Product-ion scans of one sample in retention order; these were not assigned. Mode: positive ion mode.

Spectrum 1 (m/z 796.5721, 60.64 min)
Peak m/z,Height [%]
183.999,32
185.004,2
613.611,12
655.646,100
737.593,59

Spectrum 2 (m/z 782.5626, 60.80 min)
Peak m/z,Height [%]
183.989,8
599.618,19
602.692,3
641.692,6
722.761,18
723.597,100

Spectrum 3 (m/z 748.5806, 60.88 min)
Peak m/z,Height [%]
184.055,70
185.035,2
364.299,3
605.700,8
606.748,17
607.694,100
624.724,4

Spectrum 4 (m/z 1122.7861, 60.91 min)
Peak m/z,Height [%]
618.697,58
636.713,9
780.837,4
798.688,5
942.784,13
960.745,13
1104.853,100
1105.696,3

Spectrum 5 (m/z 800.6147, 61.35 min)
Peak m/z,Height [%]
184.010,100
658.762,4
659.710,10
740.658,3
757.662,12

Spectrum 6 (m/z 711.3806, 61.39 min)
Peak m/z,Height [%]
223.269,2
319.388,31
337.385,100
340.028,29
563.680,4
564.682,23
565.723,9
586.662,19
587.697,12
613.888,3
651.761,3
653.690,2
655.506,3
665.721,7
666.670,9
692.588,13
694.261,82

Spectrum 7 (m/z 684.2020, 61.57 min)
Peak m/z,Height [%]
147.066,6
149.045,34
167.055,6
207.033,7
221.085,49
223.064,8
225.043,34
239.095,18
266.999,8
281.051,18
285.010,23
295.103,4
299.062,16
324.986,3
341.018,100
355.070,78
359.029,99
400.985,18
415.037,4
418.996,7
429.089,45
475.003,8

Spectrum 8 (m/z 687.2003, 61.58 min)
Peak m/z,Height [%]
149.045,71
221.084,66
222.085,33
223.080,28
225.043,47
226.043,27
239.095,30
341.017,68
342.018,90
343.016,95
344.016,63
355.070,44
356.070,69
357.068,73
358.068,50
359.028,60
360.029,85
361.026,100
362.026,73
430.089,34
431.086,46
432.087,50

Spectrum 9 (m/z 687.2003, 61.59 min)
Peak m/z,Height [%]
221.086,2
222.146,2
341.116,9
342.086,12
343.039,12
344.066,6
355.126,9
356.104,15
357.110,16
358.119,14
359.952,2
361.142,3
429.150,26
430.151,63
431.147,80
432.129,100
446.180,3
447.263,3
448.118,3
654.149,2
669.969,3

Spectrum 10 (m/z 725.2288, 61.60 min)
Peak m/z,Height [%]
184.145,7
361.376,9
364.340,60
365.386,30
376.432,7
459.439,7
577.810,10
579.738,8
599.749,16
600.750,88
601.731,73
605.837,8
626.585,9
627.804,61
665.783,13
666.714,100
669.615,23
681.745,13
682.595,8
706.839,14
707.791,31
708.783,9

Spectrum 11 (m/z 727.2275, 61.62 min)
Peak m/z,Height [%]
364.333,7
388.422,7
414.392,23
419.191,9
433.376,10
467.362,6
595.972,10
602.690,17
603.711,9
604.756,7
628.613,14
629.721,6
666.695,10
667.534,29
668.680,21
669.676,7
683.579,100
684.515,49
691.696,6
708.801,19
709.778,29
710.692,7

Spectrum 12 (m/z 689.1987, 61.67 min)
Peak m/z,Height [%]
149.045,57
151.041,38
221.084,38
222.084,29
223.080,44
225.044,30
227.040,41
342.018,35
343.015,90
344.015,93
345.014,49
346.014,28
356.071,27
357.068,55
358.068,64
359.061,34
360.031,43
361.026,100
362.026,95
363.024,52
364.025,26
432.086,33

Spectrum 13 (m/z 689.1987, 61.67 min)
Peak m/z,Height [%]
342.139,5
343.194,12
344.181,12
345.175,7
346.169,4
355.147,4
356.136,8
357.125,15
358.124,21
359.132,10
360.198,8
429.301,7
430.240,21
431.201,56
432.175,100
433.181,68
434.193,72
448.192,3
633.572,19
654.787,3
671.857,13
672.773,13

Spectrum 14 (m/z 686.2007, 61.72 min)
Peak m/z,Height [%]
149.045,64
221.084,71
222.084,19
223.079,23
225.043,51
227.039,18
239.095,29
281.051,20
285.009,24
341.017,89
342.018,46
343.015,100
355.070,66
356.070,37
357.067,77
359.028,96
360.029,50
361.026,100
402.982,28
429.088,31
430.089,24
431.087,58

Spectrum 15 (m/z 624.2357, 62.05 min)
Peak m/z,Height [%]
147.066,7
149.045,41
167.055,7
207.033,13
209.012,4
221.085,100
225.043,67
227.022,2
239.095,39
281.051,29
295.103,38
299.062,26
313.114,5
341.018,3
355.070,9
359.029,3
369.122,12

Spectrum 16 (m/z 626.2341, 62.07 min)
Peak m/z,Height [%]
149.045,52
151.042,10
167.055,9
207.032,14
221.084,100
222.085,28
223.081,40
225.043,69
226.043,19
227.039,29
239.095,38
240.096,11
241.092,16
281.051,24
282.052,10
283.048,17
295.103,27
296.104,13
297.100,24
299.062,20
301.059,16
371.120,10

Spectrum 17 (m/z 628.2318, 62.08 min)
Peak m/z,Height [%]
221.083,24
222.115,17
223.078,34
224.073,9
225.052,9
295.136,16
296.160,16
297.105,41
298.116,15
299.129,13
341.357,27
369.197,8
370.214,14
371.188,36
372.178,21
373.177,26
445.216,10
446.218,8
447.201,12
521.188,9
610.311,39
611.286,100

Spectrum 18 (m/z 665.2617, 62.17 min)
Peak m/z,Height [%]
288.269,2
341.356,7
342.369,17
343.374,18
344.329,5
363.372,3
381.388,2
552.497,8
553.427,17
607.679,4
608.514,31
609.498,100
617.867,4
630.777,9
646.736,15
647.750,25
648.668,43
649.318,2

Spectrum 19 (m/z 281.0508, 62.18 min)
Peak m/z,Height [%]
69.057,8
123.022,2
125.097,2
165.185,5
168.160,2
221.232,21
223.242,6
224.768,4
227.210,4
235.228,4
238.140,4
240.149,4
245.259,26
261.989,6
263.320,100
267.067,31

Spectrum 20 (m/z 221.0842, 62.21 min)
Peak m/z,Height [%]
81.089,38
95.032,24
105.086,8
113.103,10
117.032,43
143.063,58
161.084,50
163.152,7
165.064,62
175.165,22
179.079,15
193.245,6
203.185,100
205.117,33
207.085,63

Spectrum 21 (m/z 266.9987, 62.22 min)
Peak m/z,Height [%]
83.104,7
109.140,7
123.059,13
151.023,4
153.068,12
167.123,4
169.131,12
183.210,6
195.034,4
196.044,4
206.112,7
207.134,18
209.227,8
211.237,10
221.262,14
225.094,9
233.237,6
236.175,5
237.052,5
238.986,4
249.082,100
257.202,6

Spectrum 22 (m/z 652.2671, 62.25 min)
Peak m/z,Height [%]
311.305,5
341.388,6
355.410,7
367.061,5
369.243,4
407.317,5
456.523,7
457.504,13
475.832,4
547.488,6
564.805,4
591.692,5
592.802,8
594.702,12
595.659,7
596.702,9
607.680,5
616.714,13
617.731,6
633.771,39
634.739,100
635.553,34

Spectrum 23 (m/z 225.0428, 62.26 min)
Peak m/z,Height [%]
93.086,6
110.108,8
145.099,7
146.903,7
153.876,6
153.885,7
165.101,7
183.112,15
207.033,20
207.974,8
221.833,7
225.042,100

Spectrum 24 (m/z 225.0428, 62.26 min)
Peak m/z,Height [%]
141.083,3
165.082,3
183.231,3
184.136,3
207.081,29
208.128,3
208.998,100
211.042,9

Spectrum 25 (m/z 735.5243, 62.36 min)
Peak m/z,Height [%]
183.991,100
184.967,17
589.626,7
594.749,7
611.636,7
716.832,2
717.796,4

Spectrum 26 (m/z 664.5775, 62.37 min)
Peak m/z,Height [%]
342.331,3
551.453,3
552.426,13
607.573,14
608.504,100
609.447,3
629.660,5
646.761,7
647.662,11

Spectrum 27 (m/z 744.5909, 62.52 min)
Peak m/z,Height [%]
183.996,100
480.413,2
504.407,8
603.612,31
684.770,8
685.682,11
726.901,4

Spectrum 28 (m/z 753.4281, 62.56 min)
Peak m/z,Height [%]
361.438,12
362.372,12
364.420,10
365.363,4
392.344,61
393.347,35
414.332,13
459.479,4
589.756,4
606.687,6
611.775,6
612.636,9
627.641,13
628.654,96
629.649,45
655.676,5
693.660,8
694.617,13
709.633,100
710.623,60
734.689,12
735.698,19

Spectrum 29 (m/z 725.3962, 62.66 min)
Peak m/z,Height [%]
333.378,24
340.020,19
351.359,100
707.686,11
708.428,39

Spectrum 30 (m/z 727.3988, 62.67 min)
Peak m/z,Height [%]
209.203,3
223.193,2
340.151,14
341.178,10
342.083,15
351.399,100
354.116,2
439.519,3
544.729,3
602.762,4
639.810,3
667.958,2
670.526,2
671.480,3
691.900,3
708.667,3
710.314,92

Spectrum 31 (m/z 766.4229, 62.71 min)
Peak m/z,Height [%]
125.000,3
146.982,12
184.073,100
185.077,29
186.077,21
187.081,4
264.269,9
279.269,2
668.472,3
707.498,7

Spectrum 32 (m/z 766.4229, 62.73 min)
Peak m/z,Height [%]
184.021,38
184.999,12
186.099,13
361.309,3
378.376,11
389.402,5
406.373,9
583.615,2
586.765,14
588.831,4
604.752,4
625.645,58
668.451,13
707.571,100
723.608,9
731.779,4
748.110,8
748.787,14
749.645,8

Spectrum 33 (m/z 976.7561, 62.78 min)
Peak m/z,Height [%]
492.419,2
632.753,9
633.822,26
634.849,24
650.742,4
651.823,6
652.824,8
796.812,3
812.745,2
814.879,3
917.440,2
943.094,2
958.868,100

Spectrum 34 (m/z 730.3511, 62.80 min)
Peak m/z,Height [%]
184.073,27
265.253,2
294.315,4
339.289,100
392.292,16
730.351,9

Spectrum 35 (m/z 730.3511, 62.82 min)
Peak m/z,Height [%]
183.993,2
339.325,22
392.342,100
712.707,12

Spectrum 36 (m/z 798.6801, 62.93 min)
Peak m/z,Height [%]
184.013,78
185.008,13
186.058,4
358.096,3
504.498,2
591.665,3
613.678,2
615.744,4
618.726,24
636.750,6
655.708,2
657.036,9
657.705,56
675.683,3
738.723,12
739.639,36
740.741,3
754.778,3
755.651,11
780.020,7
780.811,100
781.739,3

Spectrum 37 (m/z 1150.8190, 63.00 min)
Peak m/z,Height [%]
389.057,12
448.411,13
496.439,10
548.420,30
576.822,24
626.740,8
648.755,8
749.647,9
756.802,13
759.499,8
810.268,11
844.724,34
851.835,10
873.660,9
952.739,8
988.882,20
1073.750,10
1077.102,16
1087.770,20
1104.172,8
1121.066,25
1132.898,100

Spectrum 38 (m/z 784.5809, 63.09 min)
Peak m/z,Height [%]
183.981,10
392.328,3
393.377,3
601.590,17
643.658,4
724.802,13
725.590,100

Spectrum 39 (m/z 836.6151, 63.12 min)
Peak m/z,Height [%]
146.982,19
184.073,100
264.269,2
631.565,11
653.544,28
777.531,14
836.610,10

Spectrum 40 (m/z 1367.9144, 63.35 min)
Peak m/z,Height [%]
547.730,68
583.508,28
632.658,31
660.834,56
661.758,34
741.839,28
774.700,35
782.520,30
788.777,49
789.764,32
795.531,100
801.006,38
810.986,37
819.859,27
847.622,49
858.287,32
985.099,32
1001.608,35
1068.274,30
1188.011,41
1308.462,46
1350.206,58

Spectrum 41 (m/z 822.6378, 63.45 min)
Peak m/z,Height [%]
184.020,100
639.794,4
681.741,9
762.805,10
763.716,58
779.711,8

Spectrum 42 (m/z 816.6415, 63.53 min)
Peak m/z,Height [%]
183.979,100
184.969,25
186.056,5
631.719,13
675.683,5
685.571,3
756.693,4
757.610,33
773.670,13
798.745,14
799.753,3

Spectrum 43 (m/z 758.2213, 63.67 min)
Peak m/z,Height [%]
147.066,12
149.045,68
167.056,12
184.073,29
207.032,7
221.084,52
225.043,33
239.095,19
266.999,5
281.051,100
285.010,14
299.062,87
326.966,10
341.018,69
344.977,20
355.070,48
359.029,68
400.985,5
415.037,64
429.089,20
475.003,8
503.109,5

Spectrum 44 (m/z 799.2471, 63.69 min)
Peak m/z,Height [%]
184.037,100
184.943,5
658.920,4
659.854,34
676.812,2
740.548,4
741.640,5
757.711,3
781.836,17
782.870,7

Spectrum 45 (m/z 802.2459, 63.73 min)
Peak m/z,Height [%]
184.009,100
184.995,13
186.023,4
461.225,2
462.274,2
489.252,3
490.320,3
639.740,2
659.783,6
660.700,70
661.688,14
677.717,3
678.737,3
679.817,2
741.766,3
742.638,3
743.724,4
758.696,3
759.672,13
783.810,17
784.830,9

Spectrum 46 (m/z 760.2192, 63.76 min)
Peak m/z,Height [%]
149.045,54
184.073,100
221.084,28
225.043,19
239.095,12
281.051,51
282.051,18
283.048,25
299.062,47
300.062,17
301.059,21
341.017,29
342.018,16
343.015,21
355.070,21
357.067,16
359.028,28
360.029,16
361.026,21
415.037,20
416.037,13
417.035,27

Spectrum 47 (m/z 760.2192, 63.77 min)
Peak m/z,Height [%]
184.030,22
281.051,79
282.037,35
283.030,45
299.031,25
300.064,11
301.093,13
341.023,12
342.098,7
342.989,8
355.069,13
356.086,7
357.200,11
415.045,5
417.153,7
429.130,32
430.125,23
431.126,49
503.170,42
504.205,39
505.156,100
743.207,5

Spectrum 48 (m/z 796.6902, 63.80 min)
Peak m/z,Height [%]
184.165,3
265.329,33
266.305,3
603.820,5
614.942,21
615.831,100
616.721,25
617.746,16
618.721,4
632.903,6
633.798,29
634.752,8

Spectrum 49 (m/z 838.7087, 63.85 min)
Peak m/z,Height [%]
183.979,100
184.937,2
469.560,7
653.604,5
655.708,6
658.861,4
697.708,5
761.694,10
778.794,8
779.665,40
780.546,2
791.611,24
808.821,2
820.712,25
821.694,3

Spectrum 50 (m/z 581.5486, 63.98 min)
Peak m/z,Height [%]
239.214,5
240.303,2
267.221,3
268.314,3
297.345,4
313.328,51
314.328,3
325.330,4
339.320,7
546.670,5
562.694,17
563.657,100
564.657,13

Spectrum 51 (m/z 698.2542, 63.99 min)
Peak m/z,Height [%]
147.066,8
149.045,52
167.055,9
207.032,14
209.012,5
221.084,100
225.043,70
227.022,3
239.095,39
281.051,40
285.010,2
295.103,35
299.062,37
313.114,4
341.017,2
355.070,10
359.029,2
369.122,15

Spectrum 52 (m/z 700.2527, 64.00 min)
Peak m/z,Height [%]
147.066,11
149.045,69
151.041,12
207.032,16
221.084,100
222.085,29
223.081,31
225.043,72
226.043,19
227.039,25
239.095,38
240.096,12
241.091,11
281.051,32
282.052,13
283.048,18
295.103,26
296.104,13
297.101,15
299.062,29
300.063,12
301.059,18

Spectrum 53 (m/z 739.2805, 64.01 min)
Peak m/z,Height [%]
370.405,100
608.909,7
614.710,4
615.682,4
622.844,2
680.830,4
681.660,3
682.602,5
683.682,3
703.745,2
720.821,5
721.817,10
722.625,2

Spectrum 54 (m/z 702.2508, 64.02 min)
Peak m/z,Height [%]
149.045,77
150.044,18
151.041,34
207.031,16
221.084,100
222.085,53
223.081,86
225.043,67
226.043,38
227.039,62
239.095,42
240.095,19
241.091,33
281.051,26
282.051,17
283.048,36
295.103,18
296.104,16
297.101,34
299.061,22
301.058,34
371.120,16

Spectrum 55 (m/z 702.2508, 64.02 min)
Peak m/z,Height [%]
209.063,8
221.096,39
222.092,24
223.071,43
224.060,13
225.036,13
283.090,7
295.142,30
296.132,27
297.129,55
298.145,21
299.142,14
369.203,21
370.210,25
371.210,70
372.196,34
373.186,31
445.223,15
446.242,7
447.282,12
684.102,16
685.258,100

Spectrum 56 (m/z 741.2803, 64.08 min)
Peak m/z,Height [%]
184.028,9
339.362,8
347.376,8
369.348,7
370.444,96
371.427,100
439.468,9
459.949,7
467.706,7
473.525,6
530.656,12
540.628,8
600.575,16
617.575,6
642.706,13
681.599,15
682.707,31
683.816,16
684.807,6
722.759,17
723.836,29
724.698,8

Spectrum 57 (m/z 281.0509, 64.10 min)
Peak m/z,Height [%]
109.060,6
123.087,9
128.914,6
141.089,5
155.094,5
163.210,7
165.112,10
166.135,6
192.925,7
207.210,19
219.246,6
220.137,6
221.137,21
222.154,19
235.272,23
236.248,7
237.164,4
263.174,100
264.229,11
267.120,28
269.181,5
270.024,5

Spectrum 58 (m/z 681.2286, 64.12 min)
Peak m/z,Height [%]
240.075,7
295.212,7
309.250,7
383.415,27
384.432,7
407.427,9
408.467,10
409.488,12
429.404,14
550.797,10
575.774,11
576.644,25
620.769,8
621.660,12
622.710,7
623.676,11
625.010,13
625.673,57
644.998,12
662.795,100
663.745,100
664.599,16

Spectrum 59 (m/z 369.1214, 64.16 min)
Peak m/z,Height [%]
147.066,19
149.045,100
167.055,16
225.043,5
281.051,51
299.062,47
369.122,3

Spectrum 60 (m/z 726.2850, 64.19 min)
Peak m/z,Height [%]
364.449,13
453.491,9
579.648,11
580.696,9
585.671,14
594.753,16
601.611,100
602.683,31
605.713,8
606.624,8
627.630,28
628.650,24
644.729,34
665.803,10
666.635,80
667.708,59
669.692,25
670.608,20
689.852,8
707.779,84
708.693,66
709.573,17

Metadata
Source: Homo sapiens
Instrument: LTQ Orbitrap Velos
Preparation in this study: MPLEx chloroform/methanol extraction of cells; lipid (organic) phase dried and analysed by LC-MS/MS on an LTQ Orbitrap Velos, HSS T3 column, positive mode.
Method: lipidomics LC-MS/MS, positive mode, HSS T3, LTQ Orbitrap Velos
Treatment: icMERS-CoV infection
Time: 0 h
Material: primary lung fibroblasts
Project: Primary human fibroblasts lipidome response to an icMERS coronavirus
Tags: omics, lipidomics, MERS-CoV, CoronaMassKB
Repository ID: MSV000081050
